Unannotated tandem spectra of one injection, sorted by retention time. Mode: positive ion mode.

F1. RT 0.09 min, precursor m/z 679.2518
small [0-15%]: 338.1088; 367.1443; 485.0699
large [15-100%]: 337.1053; 365.1359; 366.1402

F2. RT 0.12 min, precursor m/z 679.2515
small [0-15%]: 338.1088; 367.1432
large [15-100%]: 337.1058; 365.1364; 366.1398

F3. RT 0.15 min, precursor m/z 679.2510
small [0-15%]: 338.1084; 367.1400
large [15-100%]: 337.1048; 365.1367; 366.1405

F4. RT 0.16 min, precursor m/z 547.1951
small [0-15%]: 339.1093
large [15-100%]: 233.0787; 337.1059; 338.1073

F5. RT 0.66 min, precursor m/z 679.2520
small [0-15%]: 338.1086; 367.1408
large [15-100%]: 337.1044; 365.1358; 366.1386

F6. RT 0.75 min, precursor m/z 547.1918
small [0-15%]: 233.0793; 339.1124
large [15-100%]: 337.1046; 338.1082

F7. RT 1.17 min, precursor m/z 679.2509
small [0-15%]: 338.1093; 367.1438; 391.0881
large [15-100%]: 337.1048; 365.1361; 366.1388

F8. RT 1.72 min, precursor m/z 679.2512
small [0-15%]: 338.1088; 367.1387; 391.0893
large [15-100%]: 337.1055; 365.1367; 366.1394

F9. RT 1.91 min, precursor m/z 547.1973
large [15-100%]: 233.0802; 337.1049; 338.1093

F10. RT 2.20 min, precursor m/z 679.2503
small [0-15%]: 338.1086; 367.1392; 391.0828
large [15-100%]: 337.1053; 365.1361; 366.1395

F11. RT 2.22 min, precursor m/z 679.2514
small [0-15%]: 338.1079; 367.1414; 391.0882
large [15-100%]: 337.1058; 365.1368; 366.1391

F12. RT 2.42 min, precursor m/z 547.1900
small [0-15%]: 233.0780; 234.0840; 339.1084
large [15-100%]: 337.1052; 338.1093

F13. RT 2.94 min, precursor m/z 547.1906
small [0-15%]: 234.0837; 339.1125
large [15-100%]: 233.0795; 337.1053; 338.1080

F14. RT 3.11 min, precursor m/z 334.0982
small [0-15%]: 106.0375; 150.0630; 197.0106; 215.0232
large [15-100%]: 105.0331; 149.0600

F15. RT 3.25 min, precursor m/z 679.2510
small [0-15%]: 338.1093; 367.1444
large [15-100%]: 337.1052; 365.1359; 366.1398

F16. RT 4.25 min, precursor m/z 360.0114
small [0-15%]: 95.0474; 106.0372; 164.0779; 215.0229; 285.0659
large [15-100%]: 105.0334; 163.0752

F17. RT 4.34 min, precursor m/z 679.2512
small [0-15%]: 338.1078; 367.1440
large [15-100%]: 337.1053; 365.1364; 366.1401

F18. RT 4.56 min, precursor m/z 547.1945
small [0-15%]: 234.0837; 339.1136
large [15-100%]: 233.0783; 337.1050; 338.1091

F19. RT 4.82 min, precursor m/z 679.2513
small [0-15%]: 338.1073; 367.1451; 391.0887
large [15-100%]: 337.1044; 365.1364; 366.1400

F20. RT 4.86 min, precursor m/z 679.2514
small [0-15%]: 338.1078; 367.1434
large [15-100%]: 337.1055; 365.1359; 366.1396

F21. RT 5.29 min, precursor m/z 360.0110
small [0-15%]: 106.0339; 164.0789; 179.0029
large [15-100%]: 105.0330; 163.0746

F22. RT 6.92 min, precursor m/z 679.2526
small [0-15%]: 338.1084; 367.1423
large [15-100%]: 337.1048; 365.1363; 366.1397

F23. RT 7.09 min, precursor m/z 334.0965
small [0-15%]: 106.0383; 150.0645; 178.9999; 197.0142; 215.0227; 285.0674
large [15-100%]: 105.0331; 149.0598

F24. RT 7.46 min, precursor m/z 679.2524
small [0-15%]: 184.0707; 338.1071; 367.1448
large [15-100%]: 337.1051; 365.1364; 366.1405

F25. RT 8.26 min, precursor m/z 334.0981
small [0-15%]: 106.0354; 150.0632; 215.0266
large [15-100%]: 105.0326; 149.0596

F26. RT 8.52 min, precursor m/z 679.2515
small [0-15%]: 338.1084; 367.1428
large [15-100%]: 337.1046; 365.1364; 366.1392

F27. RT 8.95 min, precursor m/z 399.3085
small [0-15%]: 115.9629; 379.3126
large [15-100%]: 184.0744; 399.3104

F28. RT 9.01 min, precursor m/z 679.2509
small [0-15%]: 338.1089; 367.1387
large [15-100%]: 337.1058; 365.1366; 366.1408

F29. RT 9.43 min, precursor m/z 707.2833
small [0-15%]: 108.0864; 115.0751; 117.0911; 124.9993; 137.1064; 185.0757; 337.1026; 367.1333; 563.5365; 564.5439
large [15-100%]: 184.0736; 365.1372; 366.1406

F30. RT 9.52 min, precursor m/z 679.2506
small [0-15%]: 338.1101; 367.1421
large [15-100%]: 337.1048; 365.1372; 366.1400

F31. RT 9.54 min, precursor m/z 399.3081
small [0-15%]: 115.9619; 116.9714; 133.9731; 379.3182; 396.4573
large [15-100%]: 399.3080

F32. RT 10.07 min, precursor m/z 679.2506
small [0-15%]: 338.1078; 339.1103; 367.1447
large [15-100%]: 337.1057; 365.1367; 366.1400

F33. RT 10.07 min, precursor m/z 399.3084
small [0-15%]: 115.9647; 116.9704; 117.9567; 126.9673; 133.9732; 396.4585; 397.2989; 397.4643
large [15-100%]: 399.3079

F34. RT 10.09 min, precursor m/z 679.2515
small [0-15%]: 338.1063; 367.1423
large [15-100%]: 337.1055; 365.1362; 366.1404

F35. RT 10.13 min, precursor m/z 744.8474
small [0-15%]: 99.0796; 117.0907; 371.2397; 380.2464; 409.2710; 438.2890; 447.2928; 467.3101; 496.3346; 496.8355; 505.3329; 525.3437; 545.3702; 583.4008; 621.4102; 679.4572; 737.5046
large [15-100%]: 744.8461

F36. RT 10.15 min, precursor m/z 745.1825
small [0-15%]: 117.0935; 157.1065; 184.0747; 380.2416; 389.2550; 409.2679; 438.2863; 447.2941; 467.3058; 467.8134; 496.3327; 496.8317; 525.3540; 525.8674; 621.4199; 679.4646; 737.5044
large [15-100%]: 745.1817

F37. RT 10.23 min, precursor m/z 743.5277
large [15-100%]: 99.0802; 115.0750; 157.1046; 175.1347; 186.1244; 389.2527; 409.2657; 438.2888; 447.2903; 467.3071; 496.8347; 505.3399; 525.8453; 554.8658; 563.3759; 621.4091; 679.4577; 737.5045

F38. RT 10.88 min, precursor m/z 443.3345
small [0-15%]: 179.0683; 231.0417; 259.0333; 287.1016; 314.9138; 315.0967; 333.1085; 441.3189
large [15-100%]: 389.1679; 443.3342

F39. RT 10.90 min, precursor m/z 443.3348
small [0-15%]: 177.0291; 259.0362; 277.0422; 315.0946; 333.1082; 389.1664; 441.3080
large [15-100%]: 179.0701; 443.3348

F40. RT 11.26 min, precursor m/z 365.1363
small [0-15%]: 243.0998
large [15-100%]: 365.1368

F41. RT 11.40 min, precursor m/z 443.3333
small [0-15%]: 117.9609; 179.0685; 259.0393; 333.1044; 343.1667; 352.6780; 353.1819; 353.6843; 390.1735; 440.5115; 441.3246
large [15-100%]: 315.0977; 389.1692; 443.3365

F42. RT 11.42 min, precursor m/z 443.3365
small [0-15%]: 179.0689; 259.0337; 315.0990; 333.1105; 343.1721; 352.6779; 371.1690
large [15-100%]: 389.1711; 443.3366

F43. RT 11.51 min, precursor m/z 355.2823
small [0-15%]: 115.9635; 311.9803
large [15-100%]: 355.2824

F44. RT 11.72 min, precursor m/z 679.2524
small [0-15%]: 338.1058; 367.1417; 409.2585
large [15-100%]: 337.1049; 365.1357; 366.1402

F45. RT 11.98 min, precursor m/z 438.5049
small [0-15%]: 115.9650; 436.2765
large [15-100%]: 438.5032

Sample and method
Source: Homo sapiens
Mass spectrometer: maXis
Preparation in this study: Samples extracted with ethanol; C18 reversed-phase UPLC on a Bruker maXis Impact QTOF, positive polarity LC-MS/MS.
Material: oral cavity swab
Method: C18 RP-UPLC maXis Impact positive mode
Clinical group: healthy late preterm infant
Accession: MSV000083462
